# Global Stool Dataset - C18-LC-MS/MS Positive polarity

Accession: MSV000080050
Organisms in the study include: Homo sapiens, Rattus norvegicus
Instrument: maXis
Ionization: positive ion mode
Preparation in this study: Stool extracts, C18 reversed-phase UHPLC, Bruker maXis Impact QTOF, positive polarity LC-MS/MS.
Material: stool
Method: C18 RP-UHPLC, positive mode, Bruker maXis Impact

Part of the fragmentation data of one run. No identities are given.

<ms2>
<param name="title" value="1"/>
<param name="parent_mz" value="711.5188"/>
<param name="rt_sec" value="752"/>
<moz>711.518 321.241 306.281 709.504 413.264 440.307 322.242 406.328 102.066 355.261 323.249 324.290 131.072 373.263 708.436 175.099 414.276 432.274 325.220 360.324 428.304 321.299</moz>
<abundance>100.0 71.0 26.3 11.6 10.6 9.5 9.2 8.8 8.6 8.5 8.4 7.3 7.2 6.6 6.5 6.3 6.2 5.7 5.6 5.4 5.3 4.9</abundance>
</ms2>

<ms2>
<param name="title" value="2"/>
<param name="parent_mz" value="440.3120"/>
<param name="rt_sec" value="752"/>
<moz>440.312 140.068 141.958 147.071 175.149 300.208 317.817 130.066 111.081 341.206 167.019 174.994 126.053 201.020 383.031 401.115 141.074 361.170 140.105 187.002 213.109 241.123</moz>
<abundance>100.0 23.7 9.6 9.2 9.2 9.2 9.2 8.7 8.3 8.3 8.2 8.1 7.8 7.7 7.6 7.6 7.5 7.5 7.4 7.4 7.4 7.4</abundance>
</ms2>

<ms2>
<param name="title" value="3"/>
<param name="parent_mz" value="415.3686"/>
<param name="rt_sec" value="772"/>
<moz>415.370 356.334 114.092 193.132 134.098 303.293 302.283 136.108 357.339 413.267 153.064 173.011 189.152 227.178 264.915 373.355 179.032 197.085 200.038 235.071 131.095 302.320</moz>
<abundance>100.0 52.3 43.0 28.0 25.2 20.2 18.7 14.6 12.9 11.5 11.1 10.9 10.8 10.8 10.5 10.5 10.3 10.2 10.2 10.2 10.0 10.0</abundance>
</ms2>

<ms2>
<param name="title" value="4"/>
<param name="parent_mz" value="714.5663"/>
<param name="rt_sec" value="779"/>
<moz>306.279 307.288 324.289 337.255 338.258 355.260 356.269 319.241 175.138 711.435 133.092 325.299 108.085 227.141 338.187 365.919 660.527 241.200 160.014 199.156 513.017 476.321</moz>
<abundance>100.0 28.5 25.7 19.1 16.7 12.4 12.0 9.0 8.8 8.6 8.4 7.8 6.2 6.2 6.2 6.1 5.9 5.8 5.8 5.8 5.8 5.7</abundance>
</ms2>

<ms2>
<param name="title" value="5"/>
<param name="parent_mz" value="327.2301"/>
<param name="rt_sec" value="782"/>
<moz>327.228 243.882 263.897 240.879 107.088 202.890 192.871 148.086 140.991 165.110 202.104 202.143 145.125 93.070 100.124 226.230 148.110 217.890 282.273 157.101 174.101 246.904</moz>
<abundance>100.0 14.7 12.6 12.5 12.1 12.1 12.0 11.3 11.0 10.9 10.9 10.2 10.1 9.9 9.9 9.9 9.6 9.6 9.6 9.4 9.4 9.4</abundance>
</ms2>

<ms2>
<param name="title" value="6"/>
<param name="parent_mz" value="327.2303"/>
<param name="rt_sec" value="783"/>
<moz>327.229 210.885 230.870 233.900 228.888 243.884 187.121 235.887 116.988 281.072 149.134 262.894 158.915 314.153 98.961 183.092 222.869 325.215 203.886 120.853 131.004 211.886</moz>
<abundance>100.0 14.3 12.5 11.8 11.4 11.2 9.4 9.2 8.9 8.9 8.3 8.1 8.0 7.6 7.5 7.5 7.5 7.5 7.3 7.2 7.2 7.2</abundance>
</ms2>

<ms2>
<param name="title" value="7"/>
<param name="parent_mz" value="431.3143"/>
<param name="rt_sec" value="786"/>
<moz>429.383 431.312 370.348 148.112 207.150 136.111 120.081 128.107 371.353 357.341 356.330 387.368 134.097 247.179 304.299 166.086 373.354 230.190 358.335 208.155 258.215 314.280</moz>
<abundance>100.0 56.3 29.4 22.9 20.6 20.5 16.9 14.6 14.3 11.8 11.7 10.6 10.0 7.4 7.2 7.1 6.8 6.4 6.1 5.9 5.5 5.5</abundance>
</ms2>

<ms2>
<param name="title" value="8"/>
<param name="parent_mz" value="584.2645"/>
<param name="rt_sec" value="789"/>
<moz>299.140 286.131 300.143 301.154 227.118 584.264 297.123 269.105 288.142</moz>
<abundance>100.0 26.0 17.7 9.4 6.8 6.2 4.8 4.7 4.0</abundance>
</ms2>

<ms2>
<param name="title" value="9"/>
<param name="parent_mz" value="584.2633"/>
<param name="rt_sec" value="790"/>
<moz>299.140 300.142 286.132 287.135 301.152 584.266 271.110</moz>
<abundance>100.0 21.0 15.7 10.3 7.2 5.7 4.3</abundance>
</ms2>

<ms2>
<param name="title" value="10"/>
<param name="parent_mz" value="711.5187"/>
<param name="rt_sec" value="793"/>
<moz>711.518 321.241 413.267 322.244 414.271</moz>
<abundance>100.0 52.7 24.7 13.6 6.3</abundance>
</ms2>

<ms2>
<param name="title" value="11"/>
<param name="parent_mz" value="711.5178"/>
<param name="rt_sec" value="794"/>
<moz>711.519 321.241 413.266 414.271 322.241 355.272 357.281 323.251</moz>
<abundance>100.0 75.7 27.5 8.2 8.1 4.5 3.7 3.3</abundance>
</ms2>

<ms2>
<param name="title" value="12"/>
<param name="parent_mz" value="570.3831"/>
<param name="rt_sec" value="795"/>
<moz>182.049 250.110 196.065 514.317 194.050 570.383 502.322 503.326 251.114 515.326 197.065 356.024 187.015 504.335 508.322 118.987 514.402 233.182 150.000 363.349 425.873 208.032</moz>
<abundance>100.0 80.3 59.5 54.2 35.4 34.7 31.0 15.5 15.4 13.4 13.0 12.0 10.6 10.6 9.6 9.3 9.3 9.2 9.1 9.1 9.1 8.9</abundance>
</ms2>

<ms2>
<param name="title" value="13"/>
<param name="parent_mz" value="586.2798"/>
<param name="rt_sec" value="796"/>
<moz>301.155 299.139 286.131 288.149 300.143 302.161 586.279 289.149 211.088 273.154</moz>
<abundance>100.0 91.0 29.9 27.3 21.9 14.1 6.6 6.0 5.0 4.1</abundance>
</ms2>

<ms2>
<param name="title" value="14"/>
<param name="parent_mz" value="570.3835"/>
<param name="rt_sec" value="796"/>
<moz>182.051 196.066 502.323 570.385 514.326 251.116 194.050 184.049 250.111 196.037 360.147 472.338 316.292 107.091 123.043 340.299 89.941 385.310 431.287 502.023 388.269 140.070</moz>
<abundance>100.0 58.1 54.8 54.2 33.1 29.2 28.7 26.0 26.0 21.9 17.1 16.1 13.5 13.3 13.3 13.1 12.7 12.7 12.7 12.7 12.5 12.3</abundance>
</ms2>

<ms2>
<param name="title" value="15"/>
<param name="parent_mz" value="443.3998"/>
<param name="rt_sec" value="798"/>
<moz>443.401 370.348 148.112 387.374 371.351 221.166 136.113 209.163 142.122 388.374 302.286 153.138 222.167 356.332 174.128 108.085 149.118 303.285 137.117 368.324 302.340 220.142</moz>
<abundance>100.0 62.1 27.9 22.6 21.5 15.4 12.3 9.9 7.1 7.1 6.3 5.9 5.7 5.2 4.9 4.4 4.4 4.1 3.6 3.2 3.1 3.0</abundance>
</ms2>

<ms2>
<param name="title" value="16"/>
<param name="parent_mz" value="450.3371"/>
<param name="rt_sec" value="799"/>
<moz>450.338 228.102 404.331 182.098 131.051 170.096 184.113 229.108 103.056 148.112 105.071 307.219 216.102 268.137 107.050 224.141 405.333 201.114 402.314 183.101 169.106 242.195</moz>
<abundance>100.0 80.6 31.7 28.8 22.9 21.5 17.1 16.5 15.7 15.6 13.1 13.0 12.4 11.7 11.4 11.3 9.8 9.6 9.1 8.9 8.7 8.6</abundance>
</ms2>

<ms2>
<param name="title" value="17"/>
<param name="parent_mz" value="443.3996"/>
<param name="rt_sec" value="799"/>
<moz>443.400 370.348 387.374 148.113 136.111 221.164 371.350 261.198 142.124 304.292 302.284 388.374 143.130 210.171 189.122 120.085 209.158 220.216 63.017 188.151 243.930 327.795</moz>
<abundance>100.0 64.6 35.3 21.8 20.4 18.0 16.0 12.4 11.0 8.2 8.0 7.9 7.0 7.0 6.9 6.8 6.8 6.6 6.4 6.4 6.3 6.3</abundance>
</ms2>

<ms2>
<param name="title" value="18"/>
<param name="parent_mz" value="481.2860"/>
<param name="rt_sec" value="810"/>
<moz>481.285 435.290 244.909 282.954 133.101 317.088 151.071 338.216 163.084 419.218 121.010 242.925 305.105 288.150 294.979 401.243 147.011 184.893 407.217 186.024 368.788 439.864</moz>
<abundance>100.0 11.7 11.3 11.3 11.2 11.2 10.6 10.6 10.4 10.4 10.3 10.3 10.3 10.1 10.1 10.1 9.7 9.6 9.6 9.2 9.2 9.2</abundance>
</ms2>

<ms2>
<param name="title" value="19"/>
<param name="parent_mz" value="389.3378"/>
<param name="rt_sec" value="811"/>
<moz>149.023 150.026 167.029 389.336 216.117 110.132 242.204 155.087 277.186 135.971 302.164 157.101 317.226 163.147 342.312 150.086 171.117 220.057 251.120 299.269 330.323 141.977</moz>
<abundance>100.0 23.5 14.8 10.8 10.2 8.6 8.3 7.6 7.6 7.3 7.3 7.2 7.2 6.9 6.9 6.7 6.7 6.7 6.7 6.7 6.7 6.6</abundance>
</ms2>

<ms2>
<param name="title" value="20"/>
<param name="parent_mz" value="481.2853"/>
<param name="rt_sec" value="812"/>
<moz>481.283 435.257 406.131 382.335 317.180 335.113 152.030 163.158 337.270 240.019 347.331 179.016 219.008 268.825 237.118 140.946 185.997 373.813 261.896 296.289 233.155 261.256</moz>
<abundance>100.0 7.7 7.6 7.4 7.2 6.6 6.4 6.4 6.4 6.3 6.3 6.2 6.2 6.2 6.1 6.0 6.0 6.0 5.9 5.9 5.7 5.7</abundance>
</ms2>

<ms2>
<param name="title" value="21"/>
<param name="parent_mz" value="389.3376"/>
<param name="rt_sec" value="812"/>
<moz>149.023 389.343 346.203 121.032 217.159 364.248 387.215 136.125 127.073 95.087 155.087 152.070 184.925 266.023 323.238 251.047 260.136 173.095 117.955 181.021 150.031 163.145</moz>
<abundance>100.0 15.6 10.0 9.7 9.0 8.3 7.4 7.3 7.2 7.1 7.1 6.6 6.5 6.5 6.5 6.4 6.4 6.2 6.1 6.1 6.0 6.0</abundance>
</ms2>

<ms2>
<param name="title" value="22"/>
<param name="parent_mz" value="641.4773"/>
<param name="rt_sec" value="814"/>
<moz>641.475 413.265 414.263 357.273 639.440 431.276 313.210 397.739 639.328 354.975 309.132 356.228 549.052 206.159 338.209 426.104 229.196 405.282 176.155 185.112 431.380 527.722</moz>
<abundance>100.0 68.5 44.8 29.7 22.2 20.1 15.7 14.6 13.2 13.0 12.3 12.3 12.3 12.1 11.9 11.9 11.6 11.6 11.2 11.2 11.2 11.2</abundance>
</ms2>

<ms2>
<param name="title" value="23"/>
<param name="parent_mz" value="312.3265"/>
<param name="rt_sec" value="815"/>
<moz>312.327 269.138 116.125 107.090 121.028 141.133 168.072 185.139 119.005 135.118 199.105 247.232 239.108 255.216 173.092 310.310 173.129 240.167 105.066 124.082 191.143 96.086</moz>
<abundance>100.0 15.1 13.8 13.6 13.4 12.9 11.8 11.7 11.3 11.3 11.1 10.9 10.6 10.6 10.4 10.2 10.0 9.9 9.7 9.7 9.7 9.5</abundance>
</ms2>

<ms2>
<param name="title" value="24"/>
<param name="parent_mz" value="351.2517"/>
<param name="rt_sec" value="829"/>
<moz>284.297 349.187 213.121 144.135 249.240 271.245 214.254 214.216 85.895 169.042 207.964 313.207 213.014 229.193 147.121 159.113 241.129 285.299 196.093 210.786 239.108 264.168</moz>
<abundance>100.0 34.0 20.5 17.7 13.7 13.5 13.3 12.6 12.2 12.0 11.8 11.8 11.6 11.6 11.3 11.3 11.3 11.1 10.9 10.9 10.9 10.9</abundance>
</ms2>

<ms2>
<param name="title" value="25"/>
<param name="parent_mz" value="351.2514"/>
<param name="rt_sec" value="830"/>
<moz>284.295 349.179 169.101 349.283 284.333 217.185 226.215 111.025 201.161 172.197 307.157 339.937 137.135 147.114 161.098 165.124 199.156 220.868 260.206 285.223 121.100 185.126</moz>
<abundance>100.0 44.5 20.7 19.0 17.7 14.1 13.7 13.1 12.9 12.2 12.2 12.0 11.8 11.8 11.8 11.8 11.8 11.8 11.6 11.6 11.4 11.2</abundance>
</ms2>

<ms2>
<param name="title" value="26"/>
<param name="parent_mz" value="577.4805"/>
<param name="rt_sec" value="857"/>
<moz>577.485 164.919 295.223 575.471 321.244 575.415 323.265 184.107 142.940 423.236 220.257 341.023 212.083 371.159 287.180 531.345 111.081 269.115 272.005 404.239 295.258 279.874</moz>
<abundance>100.0 56.9 36.1 30.0 27.4 26.1 22.3 18.9 18.4 17.9 17.2 17.2 16.9 16.7 16.5 16.0 15.7 15.7 15.7 15.7 15.5 15.0</abundance>
</ms2>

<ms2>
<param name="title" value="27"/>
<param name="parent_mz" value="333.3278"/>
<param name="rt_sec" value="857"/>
<moz>333.327 137.107 149.105 331.208 285.193 80.026 149.128 150.121 271.046 231.143 319.315 201.167 289.218 137.061 210.079 160.120 236.164 215.198 151.123 107.086 109.102 130.073</moz>
<abundance>100.0 34.7 18.0 11.5 11.3 11.1 11.0 11.0 10.8 10.6 10.6 10.5 10.5 10.3 10.3 10.1 10.1 9.8 9.6 9.4 9.4 9.4</abundance>
</ms2>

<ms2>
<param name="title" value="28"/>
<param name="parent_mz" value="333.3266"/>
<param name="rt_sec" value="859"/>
<moz>333.329 163.124 116.055 331.294 228.974 93.048 293.115 331.194 331.238 164.005 203.015 199.114 196.946 235.206 119.083 223.871 247.220 293.156 175.152 117.962 129.992 136.099</moz>
<abundance>100.0 18.9 16.7 16.1 12.5 11.7 11.7 11.2 11.2 10.8 10.8 10.7 10.5 10.2 9.8 9.6 9.6 9.6 9.3 9.1 9.1 9.1</abundance>
</ms2>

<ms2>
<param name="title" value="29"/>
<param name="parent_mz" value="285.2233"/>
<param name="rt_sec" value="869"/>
<moz>228.898 233.899 115.964 192.874 210.886 215.890 117.962 220.868 217.886 202.872 238.880 230.875 285.223 235.900 204.866 211.881 116.970 98.963 216.890 261.897 212.887 174.860</moz>
<abundance>100.0 85.8 78.0 69.5 63.5 63.5 50.2 49.1 47.9 45.4 44.5 43.8 38.8 36.9 31.4 30.7 29.1 26.4 26.4 26.1 25.5 24.8</abundance>
</ms2>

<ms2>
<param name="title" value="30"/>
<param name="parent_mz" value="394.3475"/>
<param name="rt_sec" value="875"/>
<moz>394.347 170.994 199.018 209.084 158.995 134.097 167.040 233.089 177.006 201.161 152.996 331.216 174.995 199.063 281.122 352.303 187.116 253.849 258.030 126.979 190.018 211.095</moz>
<abundance>100.0 15.4 13.9 13.2 13.1 12.9 12.4 11.7 11.6 11.2 11.1 11.1 10.6 10.6 10.6 10.6 10.4 10.2 10.2 9.9 9.9 9.9</abundance>
</ms2>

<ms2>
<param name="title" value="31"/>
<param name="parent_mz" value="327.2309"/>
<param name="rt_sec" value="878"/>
<moz>327.231 233.898 325.220 261.892 235.897 210.883 215.885 217.887 238.879 115.965 186.222 202.869 243.888 116.972 192.878 230.880 203.889 201.232 240.874 240.893 279.906 221.081</moz>
<abundance>100.0 21.9 21.0 13.6 12.5 10.8 10.8 10.2 10.2 9.5 9.5 9.2 9.2 8.6 8.3 8.3 7.6 6.8 6.8 6.5 6.4 6.3</abundance>
</ms2>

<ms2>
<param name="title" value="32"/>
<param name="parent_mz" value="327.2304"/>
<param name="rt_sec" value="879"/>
<moz>327.230 233.899 325.218 238.882 215.890 220.870 117.958 115.965 217.886 222.867 174.865 261.902 186.227 218.879 235.897 212.879 230.877 244.888 319.010 98.960 210.883 219.895</moz>
<abundance>100.0 17.8 17.3 16.9 16.1 15.0 13.1 12.2 11.9 10.0 9.3 8.6 8.4 8.3 7.4 7.3 6.6 6.2 6.0 5.7 5.7 5.6</abundance>
</ms2>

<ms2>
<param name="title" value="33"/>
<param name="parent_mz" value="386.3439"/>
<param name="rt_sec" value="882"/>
<moz>386.341 313.070 203.863 124.115 384.433 95.876 316.201 175.120 352.232 184.899 286.100 343.220 341.191 215.259 111.104 384.742 114.095 260.155 371.297 254.084 165.027 233.186</moz>
<abundance>100.0 9.3 9.1 8.9 8.9 8.1 7.8 7.5 7.5 7.3 7.3 7.3 7.1 6.8 6.7 6.7 6.6 6.6 6.3 6.1 6.0 6.0</abundance>
</ms2>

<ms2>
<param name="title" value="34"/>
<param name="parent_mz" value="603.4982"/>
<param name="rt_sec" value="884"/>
<moz>603.497 321.241 322.249 321.282 221.046 255.064 321.187 530.109 590.786 539.251 323.255 197.136 226.915 284.818 481.446 255.130 162.998 410.273 90.975 496.762 569.454 401.814</moz>
<abundance>100.0 74.2 20.7 12.4 6.9 6.7 6.7 6.6 6.3 6.2 6.0 5.9 5.9 5.8 5.7 5.6 5.5 5.5 5.5 5.5 5.4 5.3</abundance>
</ms2>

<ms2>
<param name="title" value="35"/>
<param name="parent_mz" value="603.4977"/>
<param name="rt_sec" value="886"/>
<moz>603.498 321.241 432.272 601.498 321.305 343.214 162.996 324.325 322.246 435.324 345.194 287.702 201.156 158.968 496.340 599.033 468.816 467.242 504.428 255.057 359.262 600.654</moz>
<abundance>100.0 90.7 15.8 10.4 9.1 8.5 8.2 8.2 8.1 8.0 7.6 7.5 7.3 6.9 6.7 6.6 6.5 6.4 6.4 6.3 6.3 6.3</abundance>
</ms2>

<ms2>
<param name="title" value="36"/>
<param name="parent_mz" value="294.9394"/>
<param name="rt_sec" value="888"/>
<moz>117.960 115.964 133.976 119.955 229.958 231.952 118.970 237.108 183.130 247.968 255.171 205.198 256.067 58.952 116.971 149.096 158.967 159.083 204.001 244.058 215.936 137.133</moz>
<abundance>100.0 61.3 32.9 29.4 12.5 11.9 11.4 11.4 10.5 10.5 10.3 9.8 9.8 9.7 9.2 8.9 8.7 8.7 8.7 8.7 8.6 8.4</abundance>
</ms2>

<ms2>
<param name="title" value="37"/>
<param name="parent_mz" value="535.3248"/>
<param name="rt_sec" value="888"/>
<moz>535.328 336.804 318.790 408.788 453.793 533.335 194.158 361.800 280.881 424.808 371.262 274.797 426.678 507.849 316.130 371.162 416.816 225.044 354.983 365.047 449.218 158.963</moz>
<abundance>100.0 15.9 14.2 13.6 12.3 12.2 10.6 10.5 10.3 10.3 10.2 9.5 9.4 9.4 9.2 9.2 9.2 9.1 9.1 9.1 9.1 8.8</abundance>
</ms2>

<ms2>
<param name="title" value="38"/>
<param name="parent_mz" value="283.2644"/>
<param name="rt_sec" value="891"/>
<moz>210.885 215.890 115.965 233.899 220.871 228.896 192.874 202.870 261.891 230.870 234.898 238.881 211.882 116.974 127.978 193.872 174.861 144.141 123.081 197.882 251.912 126.970</moz>
<abundance>100.0 65.0 57.0 50.2 44.4 42.1 37.4 34.1 29.8 21.8 19.8 19.3 16.9 16.8 16.4 16.0 15.3 13.7 13.4 13.0 13.0 12.8</abundance>
</ms2>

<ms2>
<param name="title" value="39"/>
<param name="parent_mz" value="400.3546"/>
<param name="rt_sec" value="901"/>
<moz>400.358 284.258 233.080 163.059 172.134 199.075 115.963 227.074 153.020 193.006 398.321 238.142 299.205 198.893 230.152 158.996 178.958 191.107 322.149 380.314 197.044 272.235</moz>
<abundance>100.0 14.2 13.4 9.3 8.4 8.0 7.7 7.5 7.4 7.4 7.4 7.3 7.2 7.0 7.0 6.9 6.9 6.8 6.8 6.8 6.7 6.7</abundance>
</ms2>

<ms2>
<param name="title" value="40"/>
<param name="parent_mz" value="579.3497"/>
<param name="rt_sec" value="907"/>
<moz>579.352 413.261 176.974 284.830 513.397 328.240 577.465 343.226 375.206 499.090 388.893 577.384 188.064 453.204 185.056 309.213 427.151 412.760 184.073 158.966 344.223 434.126</moz>
<abundance>100.0 14.0 13.0 11.9 11.4 11.2 10.7 10.5 10.3 10.3 10.0 9.5 9.3 9.3 9.1 9.1 8.9 8.8 8.6 8.2 8.2 8.2</abundance>
</ms2>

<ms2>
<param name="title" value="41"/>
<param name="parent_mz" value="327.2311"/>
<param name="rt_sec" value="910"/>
<moz>327.231 215.894 233.902 192.878 186.220 240.875 243.888 325.213 238.878 158.970 221.874 202.867 232.869 116.973 94.049 228.894 217.887 211.890 235.894 115.966 210.886 245.884</moz>
<abundance>100.0 19.7 17.9 15.5 15.4 14.5 12.1 11.9 11.7 10.6 10.5 10.0 9.6 8.8 8.7 8.7 8.6 8.5 8.5 7.7 7.6 7.3</abundance>
</ms2>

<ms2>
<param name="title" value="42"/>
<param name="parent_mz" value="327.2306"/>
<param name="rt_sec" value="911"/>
<moz>327.231 233.902 325.220 215.889 192.872 243.887 98.960 210.894 261.897 220.868 202.869 235.893 117.957 246.910 232.861 238.883 133.105 222.866 194.867 240.878 217.887 221.093</moz>
<abundance>100.0 31.4 27.0 23.2 20.9 20.9 18.7 17.4 17.3 14.3 13.8 13.6 12.2 11.2 10.8 10.3 9.7 9.4 9.2 8.5 8.4 7.7</abundance>
</ms2>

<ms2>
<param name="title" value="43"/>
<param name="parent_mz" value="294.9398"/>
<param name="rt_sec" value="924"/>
<moz>117.960 115.965 229.956 231.957 133.973 211.944 119.959 228.186 249.977 196.963 82.066 148.084 158.965 168.090 116.971 145.102 180.025 180.092 176.903 215.131 215.939 158.069</moz>
<abundance>100.0 92.9 33.5 25.1 24.5 19.8 16.0 12.0 11.2 10.4 10.3 10.1 10.1 9.8 9.3 9.3 9.0 8.5 8.4 8.4 8.4 8.2</abundance>
</ms2>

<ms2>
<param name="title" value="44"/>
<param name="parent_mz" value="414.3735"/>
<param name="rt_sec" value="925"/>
<moz>414.374 345.236 371.216 315.247 91.057 407.784 352.340 185.015 244.160 385.689 174.989 201.096 327.192 337.245 412.476 177.109 348.066 66.090 411.458 132.987 255.089 412.216</moz>
<abundance>100.0 19.0 18.1 14.6 14.4 13.5 12.9 12.3 11.9 11.5 11.2 11.2 10.8 10.8 10.8 10.4 10.4 10.2 10.2 10.0 10.0 10.0</abundance>
</ms2>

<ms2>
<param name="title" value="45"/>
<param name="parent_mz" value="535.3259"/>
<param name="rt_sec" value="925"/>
<moz>535.323 158.961 426.795 223.220 233.074 101.966 176.068 380.817 222.929 336.803 450.222 319.233 163.135 254.118 125.034 407.154 339.095 533.322 282.200 471.872 147.992 377.095</moz>
<abundance>100.0 26.1 25.7 15.5 14.8 12.6 11.9 11.9 11.7 11.7 11.3 11.1 10.9 10.9 10.6 10.4 10.2 10.2 10.0 10.0 9.9 9.9</abundance>
</ms2>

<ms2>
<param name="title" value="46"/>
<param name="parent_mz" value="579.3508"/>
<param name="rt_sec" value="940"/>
<moz>579.355 327.220 535.123 373.226 508.252 118.974 343.227 344.222 341.159 379.887 170.098 420.077 251.060 339.139 315.184 375.179 577.388 432.273 576.447 262.829 299.187 537.314</moz>
<abundance>100.0 23.2 14.6 13.0 12.8 12.6 12.6 12.3 12.1 12.1 10.7 10.7 10.3 10.2 10.0 10.0 10.0 9.6 9.6 9.4 9.2 9.2</abundance>
</ms2>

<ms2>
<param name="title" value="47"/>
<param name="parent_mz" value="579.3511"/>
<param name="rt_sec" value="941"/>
<moz>579.352 516.138 245.140 344.224 370.359 142.939 397.117 137.133 287.109 393.158 202.082 345.231 422.194 188.915 205.059 441.296 154.015 341.195 145.044 328.237 295.161 373.235</moz>
<abundance>100.0 12.4 12.3 11.7 11.2 10.9 10.4 9.8 9.8 9.8 9.7 9.7 9.7 9.2 9.2 9.0 8.5 8.5 8.3 8.3 8.1 8.1</abundance>
</ms2>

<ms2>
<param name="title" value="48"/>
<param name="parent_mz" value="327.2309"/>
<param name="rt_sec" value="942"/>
<moz>327.229 233.899 215.894 217.884 243.883 220.870 192.873 230.865 325.218 238.877 228.893 117.961 186.220 261.894 194.873 210.885 240.884 216.893 256.887 212.878 227.026 247.911</moz>
<abundance>100.0 27.5 22.9 20.4 16.0 15.7 15.6 15.5 14.9 14.8 14.2 13.6 12.5 11.5 11.4 10.9 9.7 9.4 9.4 8.8 8.4 8.2</abundance>
</ms2>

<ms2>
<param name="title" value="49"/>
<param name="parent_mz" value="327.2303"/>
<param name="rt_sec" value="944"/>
<moz>327.230 238.879 261.899 243.885 235.894 210.883 185.884 234.905 98.960 325.214 192.875 245.881 233.902 220.867 158.967 215.890 263.890 217.886 230.885 253.907 194.862 186.222</moz>
<abundance>100.0 31.4 23.3 19.3 16.7 16.0 14.9 13.9 13.2 13.2 12.5 11.8 11.4 11.2 11.0 10.7 10.6 10.5 10.4 10.0 9.8 9.7</abundance>
</ms2>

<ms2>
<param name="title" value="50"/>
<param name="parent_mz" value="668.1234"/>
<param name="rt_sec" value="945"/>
<moz>668.121 467.299 414.065 400.765 496.322 371.243 496.247 375.229 409.763 622.418 342.213 607.449 613.292 447.299 448.304 373.260 505.325 140.042 488.972 555.129 117.093 526.882</moz>
<abundance>100.0 38.4 24.5 24.2 22.3 22.0 20.7 19.5 19.5 19.5 19.2 18.5 18.5 18.2 17.6 17.3 17.3 17.0 16.7 16.7 16.0 16.0</abundance>
</ms2>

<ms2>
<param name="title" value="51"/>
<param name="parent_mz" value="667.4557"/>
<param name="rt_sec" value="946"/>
<moz>667.452 430.914 186.119 583.904 111.041 342.217 242.975 634.587 451.234 525.371 665.751 255.055 438.789 447.298 621.224 661.465 255.158 302.209 467.310 612.771 185.835 380.724</moz>
<abundance>100.0 20.0 19.8 18.7 17.6 16.8 15.9 15.7 15.4 15.4 15.4 15.1 15.1 14.8 14.8 14.8 14.0 14.0 13.7 13.7 13.5 13.2</abundance>
</ms2>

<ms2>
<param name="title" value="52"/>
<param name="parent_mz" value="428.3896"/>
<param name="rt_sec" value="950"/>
<moz>428.391 157.805 184.988 197.019 271.242 355.197 181.051 246.099 185.008 170.994 185.031 339.185 231.157 116.051 178.981 256.214 385.264 383.098 335.124 345.937 255.019 317.216</moz>
<abundance>100.0 11.1 10.2 10.2 10.1 9.9 9.8 9.6 9.3 9.2 9.2 9.2 9.0 8.9 8.9 8.9 8.6 8.4 8.3 8.3 8.1 8.1</abundance>
</ms2>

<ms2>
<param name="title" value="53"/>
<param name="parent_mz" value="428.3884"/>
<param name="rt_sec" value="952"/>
<moz>428.387 176.985 313.221 350.016 227.032 168.025 192.997 293.265 297.124 327.249 315.195 384.223 203.015 190.909 359.224 383.129 217.168 355.265 425.485 341.038 124.994 174.989</moz>
<abundance>100.0 20.0 13.7 13.1 12.9 12.7 12.2 11.8 11.8 11.8 11.2 11.2 11.0 10.8 10.8 10.6 10.4 10.4 10.4 10.2 10.0 10.0</abundance>
</ms2>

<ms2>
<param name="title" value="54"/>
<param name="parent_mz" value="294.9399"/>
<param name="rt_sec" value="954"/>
<moz>115.964 117.960 229.958 213.941 98.960 247.975 121.957 118.966 249.961 158.959 116.967 119.958 159.976 204.024 151.995 117.128 214.953 92.950 133.976 135.975 188.039 231.102</moz>
<abundance>100.0 82.1 19.9 17.9 15.1 15.1 14.7 14.3 14.3 13.4 13.2 12.9 12.9 11.2 10.6 9.6 9.6 9.4 9.1 9.0 9.0 8.8</abundance>
</ms2>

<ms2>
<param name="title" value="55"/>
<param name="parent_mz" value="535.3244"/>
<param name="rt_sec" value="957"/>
<moz>535.325 533.407 158.961 533.350 332.320 396.079 161.045 318.835 204.062 447.219 158.164 328.231 471.147 301.143 179.003 336.808 364.798 326.914 298.884 495.321 497.288 341.816</moz>
<abundance>100.0 15.8 15.7 15.4 12.2 11.2 9.3 9.3 9.0 9.0 8.7 8.6 8.4 8.1 8.0 8.0 8.0 7.8 7.7 7.7 7.6 7.4</abundance>
</ms2>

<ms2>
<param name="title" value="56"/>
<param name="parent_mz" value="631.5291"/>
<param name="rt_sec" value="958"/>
<moz>631.527 321.237 321.279 322.249 329.249 320.797 485.181 621.293 158.983 394.202 323.924 321.193 260.113 440.422 560.231 615.430 334.153 294.944 323.244 496.140 277.173 357.196</moz>
<abundance>100.0 45.4 14.2 13.1 10.4 10.2 9.3 9.3 8.9 8.8 8.6 8.4 8.2 8.2 7.7 7.2 7.1 7.0 7.0 7.0 6.8 6.8</abundance>
</ms2>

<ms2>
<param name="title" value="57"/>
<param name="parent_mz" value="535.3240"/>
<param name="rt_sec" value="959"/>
<moz>535.324 336.804 158.964 274.805 363.788 460.959 318.854 249.152 533.324 305.810 228.904 380.809 323.198 251.120 451.784 399.818 430.414 249.783 275.115 318.789 254.885 217.124</moz>
<abundance>100.0 27.8 21.2 16.9 16.7 14.9 14.7 14.1 13.9 12.5 12.4 12.4 12.0 11.8 11.8 11.6 11.4 11.2 10.8 10.8 10.6 10.4</abundance>
</ms2>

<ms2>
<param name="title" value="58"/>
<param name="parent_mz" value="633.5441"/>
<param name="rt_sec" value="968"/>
<moz>633.544 158.965 323.258 226.953 324.258 631.444 453.259 328.851 630.902 363.164 435.253 244.151 327.219 235.910 631.523 107.969 360.789 189.049 222.126 297.912 181.099 356.013</moz>
<abundance>100.0 40.2 29.7 25.5 24.1 10.6 8.4 7.6 6.9 6.8 6.8 6.6 6.5 6.4 6.4 6.3 6.0 5.9 5.9 5.9 5.8 5.8</abundance>
</ms2>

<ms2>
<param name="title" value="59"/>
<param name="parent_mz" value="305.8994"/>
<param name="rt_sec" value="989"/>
<moz>190.872 208.882 226.893 172.862 218.866 215.901 200.867 253.877 162.875 197.891 264.875 111.869 177.864 209.887 254.890 189.880 143.859 224.898 235.868 202.875 131.970 201.869</moz>
<abundance>100.0 85.3 47.2 43.8 33.6 30.9 28.5 26.1 25.8 22.7 22.7 21.6 21.4 21.4 20.1 19.2 18.3 18.0 18.0 16.5 16.3 16.0</abundance>
</ms2>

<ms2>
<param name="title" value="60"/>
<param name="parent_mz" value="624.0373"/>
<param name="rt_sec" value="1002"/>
<moz>622.029 540.005 477.988 558.017 475.992 393.968</moz>
<abundance>100.0 17.0 6.4 5.4 5.2 4.3</abundance>
</ms2>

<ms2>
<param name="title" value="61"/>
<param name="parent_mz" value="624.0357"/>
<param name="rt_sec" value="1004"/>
<moz>622.029 540.006 477.987 558.014</moz>
<abundance>100.0 12.4 8.6 5.7</abundance>
</ms2>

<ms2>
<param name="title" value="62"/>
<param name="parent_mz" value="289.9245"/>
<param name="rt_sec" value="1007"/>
<moz>115.959 190.872 133.969 192.910 208.882 113.963 174.899 156.888 132.969 180.891 209.942 226.894 156.866 202.897 191.881 176.035 114.961 136.974 163.907 201.871 210.918 141.964</moz>
<abundance>100.0 49.5 42.4 33.8 32.9 30.9 30.0 19.7 19.1 18.4 17.9 17.7 17.2 16.2 15.5 14.3 13.5 13.5 13.4 13.0 13.0 12.6</abundance>
</ms2>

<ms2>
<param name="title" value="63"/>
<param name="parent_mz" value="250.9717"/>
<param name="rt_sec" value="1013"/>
<moz>115.960 133.970 113.965 182.994 185.929 170.962 210.946 134.976 176.004 164.989 137.965 205.864 114.964 125.959 146.096 204.157 136.006 116.965 118.857 124.088 207.982 210.895</moz>
<abundance>100.0 39.5 26.6 14.5 13.5 13.3 12.5 10.8 10.4 9.7 8.7 8.7 8.4 8.4 8.4 8.4 8.2 8.1 8.1 8.1 8.0 7.7</abundance>
</ms2>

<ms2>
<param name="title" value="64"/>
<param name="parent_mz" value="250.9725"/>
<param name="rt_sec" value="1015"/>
<moz>115.960 133.990 211.984 170.953 209.959 116.963 200.076 168.896 168.923 174.137 138.121 194.972 207.977 153.881 163.036 132.958 198.917 141.021 159.974 152.944 156.893 158.927</moz>
<abundance>100.0 20.9 15.6 14.8 14.8 13.6 12.0 11.9 11.9 10.6 10.4 10.4 10.2 10.1 10.1 9.9 9.9 9.4 9.4 8.9 8.9 8.9</abundance>
</ms2>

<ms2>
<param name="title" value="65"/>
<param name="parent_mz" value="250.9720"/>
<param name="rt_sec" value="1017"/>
<moz>115.960 133.969 130.963 170.956 117.962 98.987 165.005 240.841 235.146 185.920 230.041 94.039 119.964 191.032 154.078 206.018 212.865 227.091 119.002 231.043 136.990 168.925</moz>
<abundance>100.0 23.5 12.8 12.8 12.6 12.2 11.1 9.7 9.6 9.4 9.4 9.2 9.0 8.9 8.8 8.8 8.5 8.5 8.3 8.3 8.2 8.2</abundance>
</ms2>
